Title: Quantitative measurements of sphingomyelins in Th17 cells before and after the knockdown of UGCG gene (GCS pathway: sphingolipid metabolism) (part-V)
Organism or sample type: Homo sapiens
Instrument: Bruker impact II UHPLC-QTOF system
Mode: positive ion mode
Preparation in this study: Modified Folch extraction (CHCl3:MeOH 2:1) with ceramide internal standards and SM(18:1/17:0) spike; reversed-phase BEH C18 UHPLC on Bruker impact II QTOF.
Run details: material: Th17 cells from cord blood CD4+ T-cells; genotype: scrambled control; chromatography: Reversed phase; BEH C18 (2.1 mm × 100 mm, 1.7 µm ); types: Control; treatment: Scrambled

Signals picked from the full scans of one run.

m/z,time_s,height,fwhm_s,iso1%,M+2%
664.486,356,9.6e3,5,44,13
690.501,356,7.6e4,5,41,11
716.517,356,7.0e4,8,44,12
766.568,356,1.1e4,4,46,-
712.484,356,7.6e3,5,45,13
738.501,356,7.1e3,8,42,-
577.514,357,4.0e4,10,41,10
603.530,357,2.0e4,10,47,12
818.273,357,7.5e3,4,76,62
551.498,357,6.3e3,4,39,-
810.594,357,3.3e4,5,54,16
522.593,358,9.2e3,4,43,9
722.550,358,8.4e3,5,45,14
682.556,358,7.9e3,4,46,17
700.567,358,7.7e3,4,44,17
742.533,360,3.8e4,10,-,-
794.600,360,9.7e3,5,60,19
690.537,361,9.0e3,4,49,-
768.584,362,2.2e4,4,48,-
746.564,363,3.7e4,5,46,13
772.580,363,8.7e3,9,52,14
720.548,363,4.0e4,4,47,-
705.585,364,1.3e5,5,43,10
750.538,364,3.3e4,5,50,15
727.567,364,1.4e4,5,44,-
724.522,365,1.3e5,4,46,12
768.548,365,2.5e4,6,-,-
743.537,365,2.4e4,9,34,11
610.179,365,1.3e4,4,59,40
408.195,365,8.2e3,14,26,50
746.504,365,1.2e4,4,52,14
629.545,366,1.8e4,5,47,11
730.509,366,1.6e4,4,42,16
714.535,366,1.5e4,4,38,-
692.554,366,1.5e5,4,42,9
716.551,366,7.9e3,5,-,-
739.567,367,5.3e4,4,48,13
755.541,367,2.9e4,3,55,25
779.506,367,8.8e3,4,-,-
717.585,367,6.7e5,5,49,12
350.291,367,7.9e3,5,50,-
792.548,368,1.9e4,4,52,-
663.449,369,1.5e6,4,46,11
766.396,369,2.3e5,5,49,53
721.501,369,1.5e5,5,55,15
736.537,369,8.1e4,5,50,14
820.594,369,3.1e4,5,59,18
708.506,369,2.5e4,5,47,12
742.397,369,1.4e4,5,48,56
607.386,369,1.4e4,4,46,11
680.475,369,1.3e4,4,48,13
1363.833,369,7.3e3,4,87,47
701.404,369,3.6e5,5,46,16
685.430,369,1.2e5,5,43,11
1030.694,369,1.7e4,6,76,31
783.423,370,8.5e3,6,55,52
836.610,370,7.7e3,5,56,-
674.507,370,3.2e4,5,40,-
744.585,370,2.5e4,6,44,-
718.572,371,1.3e5,3,-,-
740.553,371,7.0e3,4,47,-
810.595,372,5.4e4,5,52,-
668.614,372,1.2e4,4,45,11
515.409,373,1.8e4,4,34,11
537.390,373,1.7e4,4,35,9
790.767,373,7.7e3,5,-,-
532.435,373,7.5e3,4,37,-
791.772,373,6.4e3,5,38,-
553.365,373,2.4e4,4,31,15
577.330,373,1.4e4,4,36,48
700.522,374,1.8e4,5,47,15
629.545,375,1.4e4,5,43,-
770.600,375,1.3e4,4,54,17
786.595,375,4.4e5,6,49,13
824.546,375,3.2e4,6,52,20
848.516,375,1.8e4,6,49,-
934.507,375,1.0e4,6,52,24
890.487,375,8.8e3,5,44,-
760.580,376,2.6e6,5,46,12
782.561,376,2.2e5,5,48,12
798.535,376,1.7e5,5,46,18
822.501,376,8.4e4,5,46,51
808.576,376,4.0e4,6,46,-
850.548,376,2.8e4,5,49,14
918.533,376,1.8e4,6,49,15
866.522,376,9.3e3,5,63,23
770.056,376,7.6e3,4,21,-
783.064,376,6.9e3,4,19,-
734.564,377,1.6e6,4,44,11
756.546,377,1.4e5,4,41,11
772.520,377,1.0e5,5,44,17
796.485,377,3.0e4,5,42,56
794.564,377,2.0e4,4,57,17
908.491,377,6.6e3,5,56,28
840.508,377,6.2e3,4,59,34
892.519,377,1.2e4,5,53,16
726.538,378,2.8e4,4,44,13
768.548,379,2.1e5,4,49,13
790.530,379,2.0e4,4,45,-
695.513,379,7.2e4,4,52,17
711.487,379,5.0e4,4,50,24
520.505,379,3.4e4,4,38,9
735.453,379,1.2e4,4,50,62
560.497,380,2.3e4,4,37,8
576.471,380,2.0e4,5,43,13
538.515,380,1.2e4,4,37,-
731.600,382,9.3e4,5,47,13
744.549,383,1.5e5,8,44,13
752.553,383,5.4e4,5,46,14
766.530,383,1.5e4,8,44,-
605.546,383,5.3e4,5,42,9
550.624,383,7.1e3,5,47,-
718.533,384,3.1e5,5,43,10
782.374,384,2.5e5,4,51,59
679.426,384,8.1e4,4,46,13
812.611,384,5.0e4,5,50,14
740.515,384,3.0e4,5,46,13
717.381,384,2.6e4,4,45,20
741.347,384,1.6e4,4,46,57
577.514,384,9.2e3,5,43,-
579.530,384,7.8e3,5,45,-
762.499,384,6.4e3,3,47,12
692.518,384,2.8e4,4,43,11
758.374,384,1.8e4,4,46,63
623.364,384,1.7e4,4,43,13
748.579,385,2.4e4,5,48,13
631.561,385,1.3e4,7,52,11
684.198,385,1.4e5,4,63,50
369.348,386,3.0e4,6,32,-
726.539,386,1.4e4,5,46,-
718.569,389,2.2e4,4,47,-
774.595,389,1.7e4,8,46,13
838.626,389,6.9e3,4,52,19
537.531,390,6.6e3,4,29,-
770.564,391,5.6e4,5,44,13
752.553,391,3.0e4,4,48,-
565.397,391,1.5e4,6,42,-
772.616,392,9.7e3,8,48,-
784.556,392,7.4e3,5,51,-
746.600,392,1.4e5,5,46,12
768.582,393,7.9e3,6,47,-
733.615,393,7.0e3,5,46,13
720.584,394,2.6e5,4,45,11
742.566,394,1.5e4,4,45,-
758.539,394,1.4e4,5,44,19
605.450,394,1.6e4,7,42,17
589.475,395,8.6e3,7,46,13
579.433,395,1.8e4,4,39,14
563.459,395,7.9e3,4,40,-
796.579,396,2.9e4,4,51,16
600.515,396,7.4e3,5,43,11
702.538,396,8.6e4,5,42,-
621.444,396,1.2e4,5,41,18
724.519,396,9.4e3,5,53,-
732.547,396,6.5e3,5,45,-
676.522,397,8.2e3,4,45,-
728.553,399,1.3e4,8,51,16
429.237,399,6.7e3,138,-,-
814.626,400,2.9e4,7,51,15
770.563,400,1.7e4,4,40,-
703.570,400,1.1e4,159,-,-
569.428,401,1.3e5,4,38,13
548.499,401,1.3e5,4,37,8
475.410,401,3.0e4,4,35,7
553.454,401,2.4e4,4,38,10
419.348,401,2.4e4,4,32,6
593.394,401,1.9e4,4,37,50
634.421,401,1.9e4,4,42,53
563.439,401,1.7e4,6,44,12
704.551,401,1.1e4,9,38,-
531.473,401,8.8e3,4,37,11
788.610,401,4.2e5,5,48,14
579.413,401,4.4e4,7,40,14
369.348,401,3.0e4,10,33,8
810.592,402,2.2e4,5,55,15
826.566,402,1.7e4,5,46,19
850.531,402,7.6e3,5,52,55
762.595,403,2.4e5,4,46,12
784.577,403,1.4e4,4,49,15
800.551,403,1.1e4,4,44,20
754.569,404,1.2e4,5,47,20
628.370,404,8.4e3,6,48,12
811.663,404,3.7e4,5,55,16
785.647,404,1.0e4,7,51,-
758.216,407,4.1e5,4,72,58
803.111,407,1.6e4,4,72,107
780.584,407,6.6e3,5,52,17
759.632,408,3.2e4,5,48,11
746.564,409,2.0e5,4,46,12
768.546,409,2.1e4,4,46,13
605.545,409,6.5e3,4,43,27
720.548,410,1.7e4,4,49,12
772.579,411,8.8e3,9,49,22
473.316,413,9.4e4,4,32,46
573.213,413,9.7e3,4,31,41
571.214,413,7.7e3,4,38,-
698.250,415,2.1e4,4,69,49
659.496,416,6.2e3,7,54,23
565.562,416,1.1e4,4,41,9
774.632,416,6.8e3,5,61,-
633.481,417,2.2e4,5,43,14
612.551,417,1.3e4,4,39,10
587.542,417,7.0e3,6,-,-
748.616,418,1.8e4,5,48,14
617.507,418,1.5e4,5,42,10
649.475,418,9.6e3,5,42,19
761.647,418,6.8e3,6,51,19
551.499,419,1.0e4,5,35,12
607.464,419,2.3e4,4,38,15
591.490,419,1.4e4,4,39,11
586.536,419,1.0e4,4,-,-
750.402,420,6.4e5,4,49,53
709.375,420,9.6e4,4,48,53
726.402,420,2.0e4,4,48,49
767.428,420,1.8e4,5,52,69
730.569,420,1.7e4,5,47,-
647.454,420,1.7e4,4,51,-
809.272,420,1.4e4,4,43,45
817.302,420,1.4e4,4,46,94
807.273,420,1.1e4,4,52,-
773.647,420,8.9e3,6,64,-
816.642,422,1.0e4,5,50,15
832.235,425,2.8e5,4,82,68
877.129,425,2.6e4,4,79,-
790.626,425,9.4e3,5,47,15
879.128,425,3.0e4,4,61,41
813.678,427,1.7e5,5,52,15
835.660,427,1.1e4,5,48,17
787.663,431,1.1e5,5,52,14
809.645,432,7.0e3,5,55,17
772.269,432,2.2e4,4,77,59
579.530,436,1.0e4,7,34,12
815.693,436,9.4e3,5,52,18
729.538,437,1.5e4,8,46,18
677.507,437,1.5e4,5,45,15
656.577,437,9.1e3,5,44,11
708.608,437,7.5e3,8,52,-
703.522,438,1.8e4,6,42,17
661.514,438,6.8e3,5,50,20
682.593,439,1.0e4,6,-,-
537.520,439,7.5e3,4,34,-
577.512,439,7.3e3,4,35,-
593.486,439,6.8e3,4,42,16
593.593,440,8.1e3,4,41,11
906.252,440,7.7e4,4,85,78
635.496,440,1.2e4,7,41,15
953.145,440,1.1e4,4,72,49
951.145,440,9.4e3,4,89,-
619.522,440,8.0e3,8,45,11
615.574,440,7.3e3,4,36,9
789.677,441,1.1e4,6,49,13
695.532,441,7.9e3,5,50,23
801.678,443,1.7e4,6,52,15
630.613,447,1.2e4,4,45,11
670.605,447,8.5e3,4,46,11
846.287,448,7.9e3,4,-,-
847.287,448,7.0e3,4,83,46
841.710,448,7.3e3,5,53,20
815.694,453,8.7e4,6,53,14
731.553,455,7.1e4,6,49,18
710.624,455,5.0e4,6,51,13
980.269,455,1.4e4,4,97,91
783.584,455,8.6e3,7,61,25
757.569,455,3.2e4,7,50,19
715.579,455,2.5e4,6,47,16
741.595,455,1.0e4,7,51,15
736.640,456,2.1e4,7,46,14
607.561,456,1.1e4,5,41,14
663.527,456,7.1e3,7,41,19
647.553,456,6.5e3,6,40,-
705.538,457,4.3e4,4,48,18
684.608,457,3.4e4,4,45,12
689.563,457,1.4e4,4,44,14
368.256,460,8.0e4,130,-,-
385.232,460,1.3e4,129,-,-
347.277,462,2.1e4,325,-,-
369.258,462,2.0e4,132,-,-
384.230,462,4.7e4,130,-,-
383.327,462,6.3e3,6,36,-
737.546,463,7.7e3,4,48,28
386.229,463,7.0e3,130,-,-
346.274,465,8.4e4,518,-,-
785.600,469,3.0e4,5,56,20
769.626,469,9.5e3,5,47,16
764.671,469,1.9e4,6,55,18
632.629,469,1.4e4,4,40,14
672.622,469,6.7e3,4,50,13
304.227,470,1.6e4,442,23,-
759.585,470,9.0e4,4,50,19
743.611,470,3.1e4,4,47,15
738.655,471,7.4e4,4,50,13
783.550,471,8.0e3,4,57,61
712.640,472,6.1e4,4,44,11
925.605,472,3.5e4,4,61,62
717.595,472,2.1e4,4,46,13
286.217,472,2.0e4,515,-,-
863.685,472,1.7e4,4,66,22
901.640,472,7.6e3,3,61,29
733.569,473,6.6e4,4,53,21
408.196,480,1.8e4,133,25,52
839.647,483,6.5e3,8,54,-
813.631,484,1.5e4,7,49,22
792.702,484,1.1e4,7,54,19
787.616,485,3.9e4,5,50,22
771.642,485,1.2e4,5,53,20
766.687,485,3.1e4,5,51,14
761.600,487,4.1e4,4,54,20
740.671,487,3.4e4,4,49,14
745.626,487,1.2e4,4,50,14
719.590,493,1.3e4,4,53,22
919.706,493,1.1e4,5,63,26
898.777,493,7.1e3,5,66,23
893.692,495,7.3e3,6,66,26
846.748,496,1.0e4,7,57,21
867.677,497,1.3e4,7,60,27
841.662,497,2.9e4,7,58,23
820.733,497,2.5e4,7,53,19
825.688,497,7.8e3,7,57,21
794.718,498,3.2e4,6,56,16
815.647,499,3.9e4,6,54,21
799.673,499,1.0e4,6,57,26
789.632,500,2.9e4,4,59,24
768.702,500,2.7e4,4,51,14
773.658,500,8.1e3,4,53,17
808.733,505,6.5e3,7,-,-
921.723,506,1.8e4,5,64,26
900.794,506,1.4e4,5,61,22
829.662,507,8.2e3,8,-,-
803.647,507,7.7e3,7,51,20
782.717,507,6.9e3,6,51,16
895.708,508,2.1e4,5,57,28
874.779,509,1.8e4,6,60,22
869.693,510,4.0e4,7,56,23
848.764,511,3.6e4,7,59,19
853.719,511,1.1e4,6,62,21
252.907,511,6.3e3,164,-,-
822.749,512,6.0e4,6,53,19
843.678,512,5.9e4,6,56,23
827.704,512,1.6e4,5,56,18
796.733,515,4.7e4,4,53,16
817.662,515,4.6e4,4,54,20
801.688,515,1.3e4,4,56,17
857.694,520,7.3e3,7,66,26
836.765,521,7.0e3,8,-,-
923.739,522,3.8e4,5,63,26
907.765,522,9.8e3,5,62,23
902.810,522,3.5e4,5,65,22
831.678,523,9.0e3,8,55,25
810.749,523,8.9e3,8,61,19
876.795,524,4.0e4,6,64,21
897.724,525,4.1e4,5,60,25
881.750,525,1.1e4,6,60,21
850.780,528,6.6e4,5,57,18
871.709,528,6.2e4,5,58,26
855.735,528,1.8e4,5,63,20
824.764,531,6.7e4,4,58,17
845.694,531,6.4e4,5,56,22
829.719,531,1.8e4,5,61,18
904.826,541,6.6e4,5,65,21
925.754,541,5.4e4,5,61,26
909.781,541,2.0e4,4,65,21
369.348,541,6.2e4,5,32,6
450.242,541,2.2e4,133,30,-
663.543,541,1.3e4,4,49,17
878.811,544,2.6e4,5,60,20
883.766,544,8.3e3,5,57,25
899.740,545,2.5e4,5,63,27
852.795,549,3.4e4,5,57,19
857.751,549,9.3e3,5,64,22
873.724,549,3.5e4,5,60,25
537.520,560,7.4e3,5,39,11
831.715,560,9.3e3,5,48,22
927.769,565,1.5e4,5,69,28
452.241,565,1.1e4,134,-,-
906.841,565,1.4e4,5,61,22
901.755,570,1.3e4,5,67,27
880.826,570,1.1e4,5,67,20
330.265,606,1.2e4,420,21,-
328.264,607,2.3e5,426,-,-
410.303,608,2.8e4,131,30,-
426.277,609,2.1e4,130,-,-
427.279,624,6.5e3,129,-,-
235.911,631,1.6e4,422,-,-
233.913,633,1.8e4,418,-,-
452.242,666,1.0e4,268,-,-
450.243,776,2.1e4,269,-,-
451.246,815,6.6e3,266,-,-
329.267,905,5.5e4,425,-,-
426.277,909,3.2e4,270,27,14
242.924,909,7.3e3,3,-,-
362.924,909,6.2e3,2,-,-
226.950,909,2.0e4,3,-,-
311.887,909,8.9e3,2,19,51
379.875,909,7.7e3,2,17,51
447.862,909,6.5e3,2,22,46
410.303,910,4.5e4,270,27,6
239.887,920,7.9e3,8,5,80
252.908,920,2.3e4,8,8,94
229.892,921,1.3e4,8,-,-
231.890,921,1.2e4,7,-,-
